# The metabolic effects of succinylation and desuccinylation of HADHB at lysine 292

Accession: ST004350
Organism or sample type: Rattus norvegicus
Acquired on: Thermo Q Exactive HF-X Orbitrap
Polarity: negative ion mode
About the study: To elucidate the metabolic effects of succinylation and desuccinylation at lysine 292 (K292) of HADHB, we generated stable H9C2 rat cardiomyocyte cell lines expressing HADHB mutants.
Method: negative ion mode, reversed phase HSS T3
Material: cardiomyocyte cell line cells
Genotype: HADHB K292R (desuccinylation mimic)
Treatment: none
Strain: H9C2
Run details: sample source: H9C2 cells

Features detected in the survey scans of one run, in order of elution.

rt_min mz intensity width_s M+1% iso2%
5.00 522.2858 3.5e5 4 - -
5.02 169.0857 5.0e6 6 11 -
5.02 125.0961 2.1e6 5 - -
5.02 558.2293 8.6e5 8 - -
5.02 243.1241 8.5e5 5 - -
5.02 188.0919 6.0e5 5 - -
5.02 231.9780 4.1e5 26 - -
5.03 163.0918 1.5e6 16 - -
5.03 211.0963 1.4e6 7 - -
5.03 119.9458 5.6e5 58 - -
5.03 209.0663 5.3e5 20 - -
5.03 167.1068 5.3e5 11 - -
5.03 187.0607 4.1e5 54 - -
5.03 299.0063 3.5e5 28 - -
5.03 174.1209 3.5e5 11 - -
5.04 261.0258 3.9e5 8 - -
5.04 239.0907 3.7e5 9 - -
5.05 269.0881 1.6e6 13 - -
5.05 158.0602 6.1e5 11 - -
5.05 174.9458 5.9e5 50 - -
5.05 271.1542 4.7e5 8 - -
5.05 240.0803 4.2e5 22 - -
5.05 112.9894 3.7e5 4 - -
5.05 139.0025 3.5e5 10 - -
5.07 192.9445 1.9e6 5 - -
5.07 279.1215 1.4e6 8 - -
5.07 160.0521 1.2e6 5 - -
5.07 148.0156 1.0e6 5 - -
5.07 387.0756 9.6e5 10 - -
5.07 151.0505 7.9e5 5 - -
5.07 257.0584 6.1e5 4 - -
5.07 159.9386 3.7e5 5 - -
5.08 195.1016 3.6e6 5 15 -
5.08 287.1505 2.4e6 5 13 -
5.08 127.0755 2.2e6 5 - -
5.08 193.0495 1.4e6 5 - -
5.08 262.1706 1.3e6 4 41 -
5.08 237.1112 7.5e5 5 - -
5.08 191.0709 7.1e5 10 - -
5.08 299.0258 6.4e5 6 - -
